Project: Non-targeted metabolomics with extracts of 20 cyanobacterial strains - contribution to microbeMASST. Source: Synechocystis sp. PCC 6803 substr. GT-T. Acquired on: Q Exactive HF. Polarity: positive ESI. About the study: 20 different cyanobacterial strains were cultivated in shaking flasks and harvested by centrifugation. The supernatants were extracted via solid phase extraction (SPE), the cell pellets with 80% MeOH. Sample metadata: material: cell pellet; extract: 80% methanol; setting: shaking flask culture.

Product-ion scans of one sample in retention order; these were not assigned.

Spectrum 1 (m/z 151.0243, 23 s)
(52.0666, 196) / (62.0183, 174) / (67.0549, 330) /
(81.0704, 539) / (82.1021, 238) / (95.0496, 345) /
(95.0860, 692) / (105.0705, 302) / (107.0859, 411) /
(109.0650, 472) / (109.1020, 381) / (123.1164, 235) /
(145.9595, 204) / (151.0244, 1000)

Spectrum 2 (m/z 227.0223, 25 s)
(69.0704, 1000) / (216.8929, 833) / (221.9050, 976)

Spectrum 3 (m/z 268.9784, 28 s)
(51.1889, 17) / (51.7713, 15) / (54.2521, 17) /
(65.6169, 17) / (170.2416, 16) / (172.7953, 18) /
(224.2258, 19) / (268.9777, 1000)

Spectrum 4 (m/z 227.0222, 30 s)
(70.9733, 80) / (90.9770, 113) / (203.9380, 157) /
(210.9894, 160) / (215.7588, 88) / (216.8909, 134) /
(227.0183, 1000)

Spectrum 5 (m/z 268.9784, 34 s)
(51.9715, 15) / (266.9996, 27) / (268.9781, 1000)

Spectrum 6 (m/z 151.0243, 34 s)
(55.0187, 145) / (67.0551, 191) / (75.0267, 211) /
(81.0703, 529) / (93.0702, 178) / (95.0493, 314) /
(95.0859, 475) / (107.0855, 179) / (109.0650, 173) /
(109.1011, 242) / (117.9663, 224) / (123.0808, 277) /
(123.1169, 194) / (128.0189, 177) / (151.0243, 1000)

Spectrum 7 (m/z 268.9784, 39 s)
(200.2516, 14) / (224.2317, 18) / (254.9625, 19) /
(266.9979, 20) / (268.9779, 1000)

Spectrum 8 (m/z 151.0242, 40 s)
(60.9343, 158) / (67.0547, 356) / (81.0703, 263) /
(93.0706, 218) / (95.0860, 468) / (105.0701, 296) /
(109.0649, 451) / (109.1012, 341) / (116.9659, 221) /
(117.9661, 278) / (151.0241, 1000)

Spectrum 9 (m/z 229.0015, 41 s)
(172.9741, 74) / (190.9846, 104) / (221.2669, 106) /
(229.0007, 1000)

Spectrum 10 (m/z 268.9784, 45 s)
(118.9302, 18) / (224.2389, 22) / (266.9988, 18) /
(268.9780, 1000)

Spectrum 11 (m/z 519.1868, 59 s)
(58.0660, 11) / (60.0815, 335) / (67.0423, 73) /
(84.0451, 12) / (125.0170, 206) / (143.0275, 704) /
(148.0607, 12) / (159.0223, 22) / (166.0724, 23) /
(184.0902, 59) / (187.0177, 36) / (201.0923, 14) /
(202.1009, 1000) / (228.0809, 30) / (246.0907, 668) /
(303.3178, 12)

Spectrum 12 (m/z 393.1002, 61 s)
(71.0987, 44) / (124.9380, 150) / (203.0530, 318) /
(228.9933, 50) / (245.9556, 52) / (303.3334, 66) /
(393.1004, 1000)

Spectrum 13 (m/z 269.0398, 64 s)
(115.0368, 119) / (136.0619, 437) / (137.0662, 324) /
(176.9924, 1000) / (195.0027, 284) / (217.9877, 256) /
(251.0257, 61) / (269.0385, 707)

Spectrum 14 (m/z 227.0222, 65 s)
(69.0707, 368) / (74.0719, 303) / (85.0290, 449) /
(86.0970, 735) / (126.9968, 401) / (139.1728, 355) /
(180.2286, 435) / (221.0214, 1000)

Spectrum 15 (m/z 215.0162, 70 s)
(52.0130, 16) / (57.0155, 17) / (58.0658, 61) /
(69.0701, 16) / (70.0658, 28) / (72.0815, 33) /
(74.0970, 35) / (83.0858, 18) / (116.0714, 24) /
(169.0986, 18) / (215.0162, 1000)

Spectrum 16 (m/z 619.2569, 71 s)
(176.0568, 217) / (194.0674, 1000) / (194.0879, 35) /
(217.1310, 128) / (303.3218, 42)

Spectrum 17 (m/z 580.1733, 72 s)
(50.9635, 36) / (65.9656, 38) / (149.0461, 40) /
(151.1241, 42) / (156.0519, 171) / (192.0518, 207) /
(210.0622, 1000) / (224.9755, 73) / (228.0727, 738) /
(323.0030, 42) / (367.0763, 52) / (372.1163, 87) /
(390.1256, 86) / (463.8943, 42)

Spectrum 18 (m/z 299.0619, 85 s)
(84.0450, 62) / (91.0577, 77) / (167.0735, 60) /
(178.0237, 50) / (182.9417, 51) / (231.1727, 58) /
(283.0308, 181) / (285.0302, 136) / (299.0616, 1000)

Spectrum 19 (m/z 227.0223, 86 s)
(81.0400, 104) / (84.0812, 353) / (86.0969, 161) /
(87.8706, 117) / (227.0184, 1000)

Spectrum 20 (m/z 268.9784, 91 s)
(50.9238, 19) / (60.0561, 19) / (98.0633, 20) /
(136.0616, 70) / (137.0659, 28) / (209.9512, 23) /
(218.7995, 58) / (268.9781, 1000)

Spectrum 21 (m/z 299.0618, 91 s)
(268.9988, 56) / (283.0313, 178) / (285.0287, 181) /
(299.0613, 1000)

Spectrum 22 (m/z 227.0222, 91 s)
(62.9774, 99) / (86.0972, 116) / (161.0612, 120) /
(188.9252, 113) / (227.0187, 1000)

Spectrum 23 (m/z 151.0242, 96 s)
(67.0548, 258) / (73.0475, 220) / (75.0269, 202) /
(81.0704, 331) / (91.0575, 246) / (93.0374, 220) /
(95.0862, 319) / (98.9846, 624) / (105.0706, 319) /
(109.0655, 298) / (117.9660, 249) / (122.9842, 499) /
(123.0807, 220) / (151.0243, 1000)

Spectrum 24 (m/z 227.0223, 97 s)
(64.0158, 426) / (84.0453, 505) / (86.0968, 1000) /
(198.0793, 459) / (210.9919, 575)

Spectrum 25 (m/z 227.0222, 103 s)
(86.0968, 213) / (93.1081, 106) / (177.8302, 117) /
(182.1785, 97) / (210.9890, 138) / (216.8915, 162) /
(227.0184, 1000)

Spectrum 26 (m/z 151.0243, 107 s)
(95.0860, 310) / (98.9844, 587) / (106.0000, 193) /
(109.0652, 442) / (116.9666, 233) / (122.9840, 369) /
(123.0812, 282) / (136.9199, 168) / (151.0242, 1000)

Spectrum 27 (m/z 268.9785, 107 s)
(62.8847, 22) / (131.8613, 25) / (166.0644, 27) /
(183.1428, 22) / (205.8423, 22) / (224.2713, 32) /
(263.1189, 28) / (268.9780, 1000)

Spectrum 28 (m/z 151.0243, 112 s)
(56.9277, 152) / (75.0441, 195) / (91.0576, 203) /
(95.0500, 211) / (95.0860, 393) / (98.9845, 416) /
(105.0701, 188) / (109.0646, 285) / (122.9844, 347) /
(123.1170, 183) / (151.0240, 1000)

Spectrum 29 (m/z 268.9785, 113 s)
(66.0595, 24) / (154.0418, 25) / (224.2681, 45) /
(268.9780, 1000)

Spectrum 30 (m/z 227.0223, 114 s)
(51.0391, 641) / (69.0704, 940) / (86.0971, 909) /
(216.8914, 1000)

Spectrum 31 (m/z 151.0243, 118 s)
(81.0704, 274) / (91.0577, 234) / (95.0861, 291) /
(98.9844, 343) / (105.0703, 235) / (109.0650, 348) /
(109.1015, 330) / (117.9664, 250) / (120.8504, 214) /
(122.9842, 303) / (127.1520, 185) / (151.0244, 1000)

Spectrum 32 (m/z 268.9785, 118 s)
(54.0680, 23) / (224.2618, 32) / (268.9780, 1000)

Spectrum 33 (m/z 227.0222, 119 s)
(86.0967, 161) / (138.8242, 155) / (216.8909, 165) /
(227.0184, 1000)

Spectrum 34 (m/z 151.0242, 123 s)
(95.0855, 123) / (98.9845, 189) / (105.0702, 95) /
(109.0652, 121) / (122.9845, 166) / (123.0807, 145) /
(151.0240, 1000)

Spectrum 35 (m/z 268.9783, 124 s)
(204.9947, 22) / (220.2234, 28) / (220.2444, 40) /
(268.9776, 1000)

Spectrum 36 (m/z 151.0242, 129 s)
(60.0379, 114) / (61.0053, 117) / (81.0705, 185) /
(81.9458, 184) / (95.0860, 225) / (98.9845, 219) /
(117.9663, 234) / (122.9848, 193) / (123.0813, 177) /
(128.0201, 165) / (139.8951, 115) / (140.9830, 124) /
(151.0240, 1000)

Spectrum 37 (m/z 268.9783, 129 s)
(104.0176, 24) / (220.2208, 36) / (254.9610, 28) /
(266.9998, 26) / (268.9780, 1000)

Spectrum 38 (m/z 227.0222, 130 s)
(51.0301, 100) / (86.0971, 153) / (209.0241, 111) /
(210.9924, 152) / (227.0188, 1000)

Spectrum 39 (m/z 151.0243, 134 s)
(67.0547, 190) / (81.0706, 166) / (95.0858, 230) /
(98.9847, 284) / (105.0702, 219) / (109.0654, 212) /
(109.1018, 167) / (117.9666, 342) / (122.9843, 304) /
(123.0813, 157) / (133.0250, 147) / (151.0243, 1000)

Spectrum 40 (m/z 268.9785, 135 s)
(83.0732, 22) / (126.9033, 23) / (157.0606, 27) /
(224.2649, 37) / (266.9985, 25) / (268.9780, 1000)

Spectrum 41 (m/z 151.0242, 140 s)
(81.0703, 288) / (95.0856, 334) / (98.9847, 247) /
(109.0648, 206) / (109.1010, 169) / (122.9851, 208) /
(123.0811, 183) / (128.0189, 242) / (151.0237, 1000)

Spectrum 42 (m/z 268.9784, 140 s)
(71.9951, 21) / (83.0859, 29) / (109.9051, 28) /
(135.0428, 23) / (149.8940, 24) / (224.2530, 39) /
(268.9779, 1000)

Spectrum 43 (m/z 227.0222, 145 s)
(69.0706, 606) / (86.0970, 1000) / (90.9773, 513) /
(92.9841, 520) / (98.8973, 445) / (110.9429, 472) /
(210.9891, 723) / (225.0207, 606)

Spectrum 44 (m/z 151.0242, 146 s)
(67.0548, 194) / (81.0706, 249) / (93.0367, 203) /
(95.0854, 155) / (98.9847, 417) / (105.0700, 198) /
(109.0653, 226) / (117.9662, 167) / (128.0196, 181) /
(151.0243, 1000)

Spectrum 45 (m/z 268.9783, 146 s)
(59.0547, 24) / (81.9650, 26) / (203.8880, 26) /
(220.2193, 29) / (220.2419, 78) / (268.9779, 1000)

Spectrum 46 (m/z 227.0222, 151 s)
(57.0707, 105) / (86.0969, 151) / (152.0763, 88) /
(225.0030, 88) / (225.0262, 99) / (227.0188, 1000)

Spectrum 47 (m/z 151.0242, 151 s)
(73.0471, 228) / (81.0703, 335) / (95.0859, 372) /
(98.9846, 458) / (109.0649, 237) / (109.1016, 252) /
(117.9657, 233) / (120.8416, 242) / (122.9839, 360) /
(128.0196, 236) / (151.0246, 1000)

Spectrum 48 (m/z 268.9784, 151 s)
(51.8670, 25) / (55.8127, 22) / (60.4869, 22) /
(71.8474, 26) / (83.1382, 23) / (98.9585, 23) /
(194.3816, 27) / (224.2677, 25) / (230.6782, 22) /
(237.3380, 26) / (268.9778, 1000)

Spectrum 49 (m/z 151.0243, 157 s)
(81.0705, 355) / (95.0861, 376) / (98.9846, 456) /
(109.0647, 259) / (109.1014, 278) / (117.9673, 242) /
(123.0806, 239) / (151.0246, 1000)

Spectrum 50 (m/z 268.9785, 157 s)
(108.0757, 22) / (153.1207, 22) / (224.2621, 29) /
(268.9782, 1000)

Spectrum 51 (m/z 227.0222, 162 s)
(69.0703, 157) / (74.0983, 107) / (90.9768, 154) /
(210.9904, 169) / (225.0235, 175) / (227.0184, 1000)

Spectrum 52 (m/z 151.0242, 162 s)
(55.9072, 139) / (91.0572, 202) / (95.0861, 257) /
(98.9848, 334) / (105.0702, 164) / (109.0651, 379) /
(109.1022, 242) / (117.9662, 279) / (140.9822, 210) /
(151.0243, 1000)

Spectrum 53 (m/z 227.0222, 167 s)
(71.9331, 155) / (86.0968, 210) / (182.1548, 151) /
(203.9374, 190) / (210.9906, 132) / (216.8916, 291) /
(227.0188, 1000)

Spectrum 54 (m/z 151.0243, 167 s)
(81.9454, 221) / (86.8973, 171) / (95.0863, 300) /
(98.0237, 191) / (98.9842, 185) / (109.0650, 311) /
(117.9671, 217) / (122.9835, 166) / (123.0815, 168) /
(128.0199, 243) / (151.0243, 1000)

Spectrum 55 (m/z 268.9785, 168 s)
(57.0706, 30) / (146.9526, 19) / (159.1337, 19) /
(266.9984, 33) / (268.9779, 1000)

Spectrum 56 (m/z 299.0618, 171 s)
(84.8950, 32) / (266.9983, 46) / (281.0493, 45) /
(283.0311, 123) / (285.0286, 60) / (299.0617, 1000)

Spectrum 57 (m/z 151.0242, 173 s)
(67.0547, 226) / (75.0267, 215) / (79.1047, 177) /
(80.0497, 178) / (81.0707, 399) / (93.0544, 212) /
(95.0861, 391) / (109.0648, 432) / (109.1019, 377) /
(122.8966, 189) / (123.0810, 240) / (123.1178, 231) /
(128.0196, 254) / (131.9542, 180) / (151.0245, 1000)

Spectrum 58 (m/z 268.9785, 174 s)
(222.1343, 32) / (266.9973, 40) / (268.9781, 1000)

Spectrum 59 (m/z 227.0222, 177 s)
(55.0546, 99) / (80.8737, 108) / (86.0966, 154) /
(127.1357, 117) / (188.9267, 116) / (227.0182, 1000)

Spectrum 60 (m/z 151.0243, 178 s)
(67.0548, 219) / (81.0705, 318) / (91.0581, 222) /
(95.0498, 227) / (95.0862, 301) / (98.9846, 318) /
(100.0251, 226) / (107.0862, 254) / (109.1015, 312) /
(123.0326, 195) / (123.0802, 279) / (151.0245, 1000)

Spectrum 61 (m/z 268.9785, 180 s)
(58.8107, 23) / (74.2607, 24) / (171.5600, 27) /
(203.8021, 27) / (224.2645, 40) / (268.9784, 1000)

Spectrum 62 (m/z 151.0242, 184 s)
(73.0472, 215) / (81.0703, 206) / (83.8977, 161) /
(84.0225, 183) / (93.0367, 191) / (95.0858, 297) /
(98.9850, 269) / (105.0697, 230) / (109.0287, 185) /
(109.0651, 390) / (116.9663, 230) / (117.9661, 348) /
(123.0806, 249) / (128.0198, 287) / (151.0244, 1000)

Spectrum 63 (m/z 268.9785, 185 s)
(139.0878, 25) / (177.1021, 33) / (187.2413, 28) /
(224.2529, 31) / (266.9988, 40) / (268.9779, 1000)

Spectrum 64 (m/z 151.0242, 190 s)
(81.0705, 186) / (95.0861, 255) / (98.9848, 243) /
(123.0807, 179) / (128.0195, 193) / (151.0245, 1000)

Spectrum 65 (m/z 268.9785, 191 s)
(52.0029, 27) / (98.0423, 35) / (139.0865, 34) /
(177.1026, 38) / (197.2057, 29) / (223.1075, 39) /
(268.9779, 1000)

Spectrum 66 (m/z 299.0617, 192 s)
(57.0706, 60) / (73.0470, 55) / (88.0646, 41) /
(268.9983, 49) / (283.0280, 212) / (285.0289, 181) /
(299.0615, 1000)

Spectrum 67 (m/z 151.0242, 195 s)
(67.0544, 171) / (81.0703, 342) / (95.0858, 233) /
(109.0648, 188) / (128.0195, 284) / (151.0239, 1000)

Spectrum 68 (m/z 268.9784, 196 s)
(65.9501, 25) / (84.9266, 32) / (172.2237, 28) /
(197.1338, 28) / (266.9984, 37) / (268.9779, 1000)

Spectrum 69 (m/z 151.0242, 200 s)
(55.0555, 155) / (81.0701, 215) / (95.0855, 262) /
(109.0649, 397) / (109.1007, 209) / (117.9659, 256) /
(123.0810, 233) / (141.8512, 168) / (151.0241, 1000)

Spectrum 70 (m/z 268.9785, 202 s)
(77.0425, 30) / (87.9119, 25) / (91.0575, 26) /
(97.9579, 24) / (121.8791, 28) / (224.2607, 39) /
(266.9974, 38) / (268.9780, 1000)

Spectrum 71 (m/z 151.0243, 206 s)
(70.9103, 203) / (81.0704, 232) / (95.0856, 427) /
(98.9847, 252) / (108.9639, 201) / (109.0647, 314) /
(109.1010, 218) / (117.9655, 258) / (123.0807, 348) /
(124.9549, 213) / (128.0188, 215) / (142.8854, 234) /
(151.0244, 1000)

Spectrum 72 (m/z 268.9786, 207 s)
(207.7811, 29) / (224.2630, 41) / (267.0006, 47) /
(268.9780, 1000)

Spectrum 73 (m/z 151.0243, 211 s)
(73.0246, 191) / (81.0700, 271) / (95.0491, 258) /
(95.0860, 300) / (105.0702, 266) / (107.0859, 270) /
(109.0649, 379) / (109.1018, 269) / (123.0810, 378) /
(151.0243, 1000)

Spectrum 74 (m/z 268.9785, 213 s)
(54.9343, 28) / (89.9025, 37) / (224.2519, 43) /
(231.0009, 29) / (268.9775, 1000)
